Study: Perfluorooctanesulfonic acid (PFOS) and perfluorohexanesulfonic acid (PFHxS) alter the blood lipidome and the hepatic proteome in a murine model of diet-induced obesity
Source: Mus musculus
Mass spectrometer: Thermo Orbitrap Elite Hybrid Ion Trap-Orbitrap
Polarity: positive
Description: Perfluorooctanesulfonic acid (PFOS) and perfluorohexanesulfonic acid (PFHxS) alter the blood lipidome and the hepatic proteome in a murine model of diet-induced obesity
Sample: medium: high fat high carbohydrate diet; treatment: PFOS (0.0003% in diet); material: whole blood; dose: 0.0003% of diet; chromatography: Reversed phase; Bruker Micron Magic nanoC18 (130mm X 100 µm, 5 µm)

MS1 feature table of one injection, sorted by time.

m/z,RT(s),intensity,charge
421.233,2354,2.4e4,1
544.339,2354,2.2e4,1
399.251,2354,1.7e4,1
599.115,2354,1.2e4,1
526.328,2354,7.9e3,1
365.135,2354,5.7e3,1
664.462,2354,4.4e3,-
713.443,2354,3.9e3,-
647.434,2354,3.2e3,1
708.488,2354,2.9e3,-
365.284,2354,2.8e3,-
804.506,2354,1.2e3,-
677.394,2354,1.2e3,-
669.417,2357,5.8e3,1
620.435,2357,4.9e3,-
603.408,2357,3.3e3,-
455.350,2357,1.2e3,-
462.948,2357,1.2e3,-
705.430,2357,1.0e3,-
581.365,2359,1.3e4,1
625.391,2359,9.9e3,1
576.409,2359,3.5e3,-
445.313,2359,3.3e3,-
559.382,2359,3.2e3,-
611.167,2359,2.8e3,-
628.903,2359,1.8e3,-
537.339,2362,1.3e4,1
401.287,2362,5.1e3,-
515.355,2362,2.6e3,-
617.117,2362,1.1e3,-
584.376,2362,1.0e3,-
625.518,2362,9.0e2,-
405.222,2366,2.0e4,1
493.313,2366,1.4e4,-
419.241,2366,2.4e3,-
382.283,2366,1.2e3,-
473.344,2366,9.3e2,-
405.262,2369,1.6e4,-
449.287,2369,1.2e4,-
361.234,2369,9.5e3,-
375.214,2369,1.8e3,-
396.068,2369,1.5e3,-
354.655,2369,1.3e3,-
531.386,2369,1.1e3,-
389.112,2372,1.1e4,1
355.345,2372,1.0e3,-
399.272,2372,8.8e2,-
399.308,2376,1.1e3,-
383.204,2378,7.4e3,-
354.606,2378,9.7e2,-
596.154,2381,2.1e3,-
404.979,2381,1.0e3,-
1153.279,2381,9.9e2,-
710.147,2381,8.6e2,-
364.082,2384,2.0e3,-
649.123,2384,1.6e3,-
895.509,2384,1.4e3,-
543.099,2384,9.6e2,-
593.156,2386,1.8e4,-
354.673,2386,1.4e3,-
471.097,2386,1.2e3,-
603.156,2386,1.1e3,-
539.310,2386,1.0e3,-
595.154,2389,5.2e3,-
637.107,2389,1.8e3,-
808.460,2389,1.7e3,-
354.806,2389,1.6e3,-
354.608,2389,1.3e3,-
354.619,2389,1.3e3,-
717.457,2389,1.2e3,-
852.487,2389,1.2e3,-
354.706,2389,9.6e2,-
763.431,2390,6.7e3,-
780.458,2390,1.5e3,-
419.228,2390,1.4e3,-
400.342,2390,1.0e3,-
719.405,2392,9.6e3,-
736.431,2392,1.9e3,-
785.413,2392,1.5e3,-
962.625,2392,1.4e3,-
355.541,2392,1.4e3,-
967.579,2392,1.3e3,-
426.359,2392,1.2e3,-
363.022,2392,1.1e3,-
355.524,2392,1.1e3,-
923.553,2393,2.3e3,-
503.829,2393,1.3e3,-
945.597,2393,1.2e3,-
648.379,2393,1.2e3,-
675.378,2395,1.1e4,-
631.352,2395,1.1e4,1
857.545,2395,6.0e3,1
874.572,2395,5.5e3,1
879.527,2395,4.7e3,1
918.598,2395,3.0e3,-
901.572,2395,2.9e3,-
375.201,2395,2.3e3,-
692.405,2395,1.8e3,-
451.258,2395,1.6e3,-
355.409,2395,1.4e3,-
487.360,2395,1.2e3,-
354.633,2395,1.2e3,-
354.738,2395,1.2e3,-
698.364,2395,1.1e3,-
355.467,2395,9.9e2,-
459.803,2395,9.6e2,-
813.519,2397,1.0e4,1
791.475,2397,1.0e4,1
786.519,2397,9.2e3,1
830.545,2397,7.7e3,1
835.501,2397,7.4e3,1
499.274,2397,1.3e3,-
769.493,2401,1.4e4,1
725.467,2401,1.4e4,1
747.449,2401,1.4e4,1
703.422,2401,1.1e4,1
742.493,2401,9.0e3,1
594.157,2401,8.6e3,-
698.467,2401,5.3e3,1
402.358,2401,1.7e3,-
354.666,2401,1.2e3,-
494.185,2401,1.1e3,-
355.494,2401,1.1e3,-
659.396,2406,1.0e4,1
681.440,2406,8.9e3,1
615.370,2406,6.2e3,1
637.414,2406,6.0e3,1
394.162,2406,3.0e3,-
654.441,2406,2.5e3,-
593.389,2406,2.3e3,-
381.315,2406,1.5e3,-
795.506,2409,3.6e3,1
571.344,2409,3.1e3,-
839.533,2409,1.7e3,-
354.801,2409,1.4e3,-
817.551,2409,1.4e3,-
415.357,2409,8.9e2,-
751.480,2411,6.1e3,1
773.525,2411,3.2e3,-
746.524,2411,2.9e3,-
790.551,2411,2.1e3,-
591.358,2411,1.7e3,-
451.164,2411,1.6e3,-
361.066,2411,9.5e2,-
761.483,2411,9.1e2,-
729.498,2413,4.7e3,1
355.479,2413,1.6e3,-
809.516,2413,1.3e3,2
695.444,2413,1.2e3,-
355.342,2413,1.1e3,-
354.769,2413,1.1e3,-
473.146,2413,1.1e3,-
581.101,2413,1.0e3,-
355.543,2413,9.2e2,-
683.007,2413,8.3e2,-
707.454,2416,8.1e3,1
685.472,2416,4.5e3,1
395.102,2416,4.2e3,-
702.498,2416,3.1e3,-
743.477,2416,1.9e3,2
765.490,2416,1.5e3,-
642.417,2416,1.3e3,-
673.431,2416,1.3e3,-
552.226,2416,1.2e3,-
721.966,2416,1.1e3,-
805.008,2416,1.0e3,-
355.456,2416,1.0e3,-
355.560,2416,1.0e3,-
473.344,2416,9.1e2,-
706.538,2416,8.6e2,-
407.201,2417,9.4e3,1
663.428,2417,9.3e3,1
641.446,2417,4.0e3,-
658.472,2417,3.6e3,-
787.504,2417,1.3e3,2
677.896,2417,1.1e3,-
570.236,2417,9.5e2,-
619.401,2419,1.0e4,1
614.446,2419,2.1e3,-
597.419,2419,1.9e3,-
362.913,2419,9.3e2,-
575.376,2423,8.0e3,1
369.125,2423,5.4e3,-
765.992,2423,1.7e3,-
655.381,2423,1.4e3,-
699.452,2423,1.3e3,-
749.503,2423,8.5e2,-
531.349,2426,5.3e3,-
686.443,2426,1.5e3,-
727.459,2426,1.4e3,-
782.995,2426,1.3e3,-
487.323,2428,3.3e3,-
639.407,2428,3.0e3,1
443.298,2428,2.8e3,-
683.433,2428,2.3e3,1
436.173,2428,1.7e3,-
415.321,2428,1.4e3,-
564.107,2428,1.3e3,-
413.091,2428,1.2e3,-
521.342,2428,1.2e3,-
355.395,2428,1.2e3,-
354.743,2428,1.1e3,-
355.506,2428,1.1e3,-
355.486,2428,9.5e2,-
457.084,2428,8.1e2,-
399.272,2431,2.5e3,-
433.256,2431,1.7e3,-
634.452,2431,1.3e3,-
617.425,2431,1.3e3,-
677.940,2431,8.6e2,-
554.175,2434,8.6e3,1
551.354,2434,4.2e3,1
595.380,2434,3.9e3,1
374.102,2434,3.0e3,-
537.148,2434,1.7e3,1
355.492,2434,1.5e3,-
355.499,2434,1.4e3,-
354.637,2434,1.3e3,-
355.435,2434,1.3e3,-
354.703,2434,1.1e3,-
354.654,2434,1.1e3,-
573.398,2434,1.1e3,-
354.710,2434,9.0e2,-
371.276,2436,1.5e3,-
575.104,2436,1.1e3,-
546.399,2436,1.1e3,-
354.593,2436,9.5e2,-
355.349,2436,8.3e2,-
507.328,2438,6.5e3,1
354.807,2438,1.8e3,-
354.686,2438,1.2e3,-
529.373,2438,1.1e3,-
699.953,2438,1.0e3,-
355.328,2438,9.5e2,-
419.277,2441,6.6e3,1
463.302,2441,6.6e3,1
375.250,2441,4.1e3,1
686.945,2441,1.3e3,-
752.984,2441,1.2e3,-
355.510,2441,1.1e3,-
606.891,2441,9.2e2,-
633.368,2441,8.9e2,-
441.321,2441,8.4e2,-
425.215,2442,5.6e3,-
730.469,2442,1.6e3,2
584.375,2442,1.2e3,-
355.531,2445,1.8e3,-
354.748,2445,1.6e3,-
355.389,2445,1.5e3,-
354.757,2445,1.2e3,-
355.412,2445,1.2e3,-
957.547,2445,1.1e3,-
804.506,2445,1.0e3,-
595.583,2445,9.4e2,-
354.603,2445,9.3e2,-
655.883,2445,9.2e2,-
367.300,2445,8.7e2,-
763.199,2445,8.7e2,-
353.267,2447,9.0e3,1
708.958,2447,1.3e3,-
915.192,2447,9.9e2,-
854.247,2447,9.6e2,-
859.203,2447,8.4e2,-
850.249,2449,5.7e3,1
520.338,2449,4.2e3,-
721.464,2449,1.9e3,-
471.096,2449,1.3e3,-
677.394,2449,1.3e3,-
439.203,2449,1.2e3,-
739.470,2449,1.1e3,-
796.509,2449,1.1e3,-
591.552,2449,9.0e2,-
478.212,2451,2.7e3,-
435.344,2451,1.2e3,-
774.496,2451,1.1e3,-
785.164,2451,1.0e3,-
638.144,2451,8.7e2,-
466.244,2453,1.2e3,-
354.751,2453,1.1e3,-
913.520,2453,9.4e2,-
437.341,2453,8.8e2,-
647.433,2453,8.6e2,-
417.040,2455,3.8e3,-
355.452,2455,1.4e3,-
374.150,2455,1.2e3,-
441.282,2455,1.2e3,-
677.438,2455,1.1e3,-
354.685,2455,1.1e3,-
1045.599,2455,1.1e3,-
1001.572,2455,1.1e3,-
355.427,2455,1.0e3,-
354.766,2455,9.1e2,-
355.387,2455,9.1e2,-
383.141,2457,1.3e4,1
783.166,2457,1.9e3,1
354.664,2457,1.1e3,-
664.932,2457,9.5e2,-
381.261,2461,1.4e3,-
699.407,2461,1.1e3,-
354.639,2461,1.1e3,-
405.222,2464,1.4e4,1
496.200,2464,9.8e3,1
427.204,2464,1.4e3,-
355.458,2464,1.3e3,-
355.377,2464,1.2e3,-
355.605,2464,1.1e3,-
355.473,2468,1.7e3,-
355.405,2468,1.4e3,-
355.478,2468,1.1e3,-
355.538,2468,9.3e2,-
633.368,2468,9.2e2,-
463.130,2471,1.3e4,1
354.620,2471,1.3e3,-
354.821,2471,9.2e2,-
354.716,2475,1.1e3,-
1074.305,2478,4.4e3,-
852.248,2478,3.4e3,-
1152.280,2478,2.1e3,-
705.212,2478,1.1e3,-
355.387,2478,1.1e3,-
983.255,2478,1.0e3,1
1226.300,2478,1.0e3,-
360.062,2482,8.3e3,1
1294.363,2482,1.3e3,-
1296.362,2482,1.2e3,1
1081.260,2482,1.1e3,-
587.326,2482,8.1e2,-
354.675,2486,1.5e3,-
355.511,2486,1.3e3,-
354.627,2486,9.0e2,-
405.222,2488,1.0e4,1
354.727,2488,1.2e3,-
397.117,2488,1.2e3,-
453.219,2488,9.3e2,-
386.238,2488,8.7e2,-
399.308,2489,1.4e3,-
487.360,2489,1.3e3,-
355.422,2489,1.1e3,-
789.619,2489,1.1e3,-
420.031,2489,1.0e3,-
405.961,2489,9.7e2,-
364.261,2489,8.8e2,-
355.603,2489,8.6e2,-
384.334,2489,8.5e2,-
531.386,2489,8.3e2,-
361.060,2493,1.2e3,-
354.615,2493,1.1e3,-
383.101,2493,9.8e2,-
732.457,2493,8.3e2,-
610.985,2493,8.1e2,-
385.235,2495,2.9e3,-
354.699,2495,2.0e3,-
595.583,2495,1.9e3,-
820.208,2495,1.6e3,-
355.446,2495,1.3e3,-
355.555,2495,1.2e3,-
354.583,2495,1.2e3,-
355.337,2495,1.1e3,-
462.213,2495,9.8e2,-
367.336,2495,9.7e2,-
754.616,2495,9.6e2,-
354.771,2495,9.3e2,-
570.191,2495,8.5e2,-
816.213,2497,2.1e4,1
369.352,2497,1.6e4,1
477.000,2497,8.7e3,1
460.951,2497,6.0e3,-
639.627,2497,5.6e3,1
550.021,2497,4.6e3,-
623.040,2497,4.6e3,1
534.969,2497,4.4e3,-
369.085,2497,3.8e3,1
383.331,2497,3.1e3,-
401.021,2497,2.5e3,1
443.334,2497,2.2e3,-
366.373,2497,2.2e3,-
654.123,2497,1.9e3,-
355.334,2497,1.8e3,-
565.053,2497,1.6e3,1
354.644,2497,1.6e3,-
354.192,2497,1.5e3,-
355.495,2497,1.5e3,-
375.102,2497,1.4e3,-
639.071,2497,1.4e3,-
457.083,2497,1.4e3,-
429.373,2497,1.4e3,-
433.065,2497,1.2e3,-
603.407,2497,1.1e3,-
421.217,2497,1.1e3,-
589.427,2497,1.1e3,-
355.563,2497,1.1e3,-
735.485,2497,1.1e3,-
355.362,2497,1.0e3,-
712.111,2497,1.0e3,-
470.082,2497,1.0e3,-
437.341,2497,9.9e2,-
355.440,2497,9.6e2,-
355.549,2497,9.2e2,-
736.574,2497,8.9e2,-
381.315,2497,8.7e2,-
